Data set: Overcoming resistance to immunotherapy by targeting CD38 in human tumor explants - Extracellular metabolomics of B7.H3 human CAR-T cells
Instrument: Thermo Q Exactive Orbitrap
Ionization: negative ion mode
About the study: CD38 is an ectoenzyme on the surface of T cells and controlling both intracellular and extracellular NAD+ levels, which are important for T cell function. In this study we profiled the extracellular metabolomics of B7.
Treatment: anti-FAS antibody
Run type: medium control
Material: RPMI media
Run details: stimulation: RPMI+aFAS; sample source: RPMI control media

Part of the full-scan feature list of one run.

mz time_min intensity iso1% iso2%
964.640 18.06 3.3e5 - -
372.878 18.06 2.9e5 - -
359.870 18.06 2.3e5 - -
293.898 18.06 2.3e5 - -
856.676 18.08 2.1e6 15 22
469.823 18.08 1.9e6 - -
328.888 18.08 1.4e6 - -
603.770 18.08 1.3e6 - -
689.741 18.08 1.1e6 52 -
583.775 18.08 1.0e6 - -
742.722 18.08 9.2e5 - -
684.739 18.08 9.0e5 - -
697.729 18.08 8.5e5 59 -
417.343 18.08 7.8e5 - -
496.826 18.08 5.6e5 - -
758.699 18.08 5.3e5 - -
218.926 18.08 5.3e5 - -
790.703 18.08 4.0e5 - -
326.908 18.08 2.5e5 - -
750.711 18.10 2.2e6 16 -
636.758 18.10 1.2e6 - -
477.810 18.10 1.2e6 44 -
872.649 18.10 1.1e6 - -
978.614 18.10 8.3e5 - -
580.771 18.10 6.0e5 - -
770.707 18.10 5.5e5 - -
725.710 18.10 4.4e5 63 -
705.715 18.10 3.9e5 58 -
811.678 18.10 3.9e5 - -
600.749 18.10 3.5e5 - -
272.900 18.10 3.5e5 - -
803.693 18.10 3.2e5 - -
312.893 18.10 2.9e5 - -
288.895 18.12 2.0e6 - -
391.842 18.12 1.6e6 19 -
591.761 18.12 8.7e5 36 -
485.797 18.12 8.0e5 48 -
652.732 18.12 7.6e5 - -
664.741 18.12 7.3e5 - -
611.759 18.12 7.1e5 52 -
700.713 18.12 6.3e5 - -
717.724 18.12 4.8e5 - -
733.699 18.12 3.9e5 - -
364.361 18.12 3.7e5 - -
778.695 18.12 3.3e5 - -
620.746 18.12 3.3e5 - -
183.934 18.12 3.2e5 - -
874.649 18.12 3.1e5 - -
371.846 18.14 2.0e6 22 -
766.685 18.14 1.5e6 21 18
222.923 18.14 1.5e6 - -
516.797 18.14 1.0e6 - -
672.727 18.14 5.5e5 - -
619.746 18.14 4.6e5 - -
638.737 18.14 4.5e5 - -
596.744 18.14 4.4e5 - -
627.733 18.14 4.2e5 - -
702.711 18.14 4.1e5 - -
994.588 18.14 3.9e5 - -
680.717 18.14 3.9e5 - -
425.330 18.14 3.6e5 - -
286.896 18.14 3.1e5 - -
206.928 18.14 3.1e5 - -
784.658 18.14 2.9e5 - -
806.676 18.14 2.5e5 - -
433.317 18.14 2.4e5 - -
660.718 18.15 2.1e6 22 22
594.746 18.15 2.0e6 - -
379.833 18.15 9.9e5 33 -
532.771 18.15 9.3e5 - -
184.929 18.15 8.9e5 - -
888.624 18.15 7.5e5 - -
493.784 18.15 7.2e5 37 -
344.862 18.15 7.1e5 - -
441.801 18.15 5.9e5 - -
399.830 18.15 5.4e5 - -
410.833 18.15 4.7e5 - -
607.735 18.15 4.7e5 - -
713.701 18.15 4.4e5 47 -
716.686 18.15 3.9e5 - -
566.762 18.15 3.1e5 - -
388.851 18.15 3.1e5 - -
282.902 18.15 3.1e5 - -
387.820 18.15 2.7e5 - -
304.869 18.17 1.7e6 - -
140.939 18.17 1.2e6 - -
782.659 18.17 9.6e5 - -
676.694 18.17 9.6e5 20 33
161.957 18.17 8.9e5 - -
610.721 18.17 8.5e5 - -
84.009 18.17 4.6e5 - -
904.597 18.17 4.5e5 - -
202.940 18.17 3.9e5 - -
732.659 18.17 2.6e5 - -
158.950 18.17 2.5e5 - -
534.769 18.17 2.5e5 - -
688.703 18.17 2.3e5 - -
570.728 18.19 1.8e6 5 32
440.802 18.19 1.1e6 - -
490.779 18.19 9.1e5 - -
